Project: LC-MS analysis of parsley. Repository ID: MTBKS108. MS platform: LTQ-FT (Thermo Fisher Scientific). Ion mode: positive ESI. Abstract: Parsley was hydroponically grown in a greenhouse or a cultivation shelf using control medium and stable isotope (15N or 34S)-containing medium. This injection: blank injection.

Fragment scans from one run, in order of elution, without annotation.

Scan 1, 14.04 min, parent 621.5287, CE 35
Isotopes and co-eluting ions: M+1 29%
255.118,"6991";
313.226,"8046";
411.346,"3195";
543.332,"3564";
547.690,"3193";
562.335,"2588";
575.136,"3825";
585.619,"9272";
593.407,"6113";
603.351,"5141";
608.402,"9999"

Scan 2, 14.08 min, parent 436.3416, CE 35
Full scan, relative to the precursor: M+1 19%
148.958,"329";
391.059,"9999";
391.799,"336";
425.456,"303"

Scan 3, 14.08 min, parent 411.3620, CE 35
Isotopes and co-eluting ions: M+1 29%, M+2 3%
142.106,"1864";
145.038,"1413";
149.109,"1454";
157.041,"1903";
161.009,"2749";
163.212,"4052";
168.155,"2062";
189.229,"1454";
197.060,"1649";
222.109,"1551";
231.008,"1553";
271.226,"1844";
369.097,"5185";
370.122,"8861";
370.972,"2003";
380.245,"2434";
396.041,"9999";
397.133,"2193"

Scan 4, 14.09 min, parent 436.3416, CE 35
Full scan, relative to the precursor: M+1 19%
176.899,"348";
211.011,"348";
260.883,"640";
280.182,"402";
283.097,"586";
310.813,"348";
313.257,"322";
346.790,"374";
391.067,"3496";
392.179,"9999";
396.044,"1402";
405.156,"430";
419.324,"3491";
423.684,"376"

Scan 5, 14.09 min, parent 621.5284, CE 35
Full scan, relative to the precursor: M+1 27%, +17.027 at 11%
233.110,"8344";
255.100,"4841";
283.300,"5663";
313.258,"5698";
328.955,"5683";
371.027,"9999";
583.013,"3921";
604.213,"7875"

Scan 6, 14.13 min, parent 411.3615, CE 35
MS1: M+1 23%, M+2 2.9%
131.008,"469";
137.112,"817";
156.939,"1470";
163.097,"1061";
169.167,"448";
175.078,"940";
199.034,"508";
213.046,"847";
215.213,"496";
223.961,"508";
257.312,"765";
313.011,"745";
366.085,"449";
370.134,"1644";
375.810,"687";
393.430,"9999";
396.052,"3120";
397.000,"683"

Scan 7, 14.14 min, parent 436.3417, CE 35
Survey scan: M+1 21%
148.916,"771";
231.092,"329";
249.274,"450";
287.118,"448";
367.406,"328";
391.202,"2595";
392.226,"9999";
395.749,"328";
405.028,"409";
418.926,"1543"

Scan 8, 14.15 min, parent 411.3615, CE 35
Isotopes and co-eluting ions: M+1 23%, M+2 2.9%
150.930,"322";
203.217,"365";
255.267,"402";
301.225,"563";
311.340,"358";
353.218,"433";
367.270,"687";
371.338,"341";
395.370,"9999"

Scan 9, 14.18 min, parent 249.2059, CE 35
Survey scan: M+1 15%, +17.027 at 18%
101.018,"304";
114.920,"2622";
116.910,"1124";
173.081,"9999";
174.831,"848";
202.986,"525";
231.192,"1910"

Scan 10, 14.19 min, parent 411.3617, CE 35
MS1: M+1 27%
156.954,"2087";
158.852,"633";
163.112,"1531";
175.172,"1849";
183.100,"738";
187.204,"803";
211.191,"707";
273.211,"730";
311.386,"768";
320.867,"632";
341.405,"666";
366.829,"596";
369.746,"2951";
382.651,"737";
383.661,"708";
392.797,"1653";
393.430,"9999";
395.846,"3703"

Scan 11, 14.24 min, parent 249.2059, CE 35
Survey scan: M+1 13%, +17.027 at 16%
101.059,"416";
114.888,"3532";
116.941,"663";
172.899,"9999";
175.051,"876";
203.026,"606";
207.904,"434";
221.068,"389";
230.987,"2097"

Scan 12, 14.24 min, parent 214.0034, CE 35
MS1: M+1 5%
157.865,"624";
172.937,"9999";
195.115,"316";
196.017,"836"
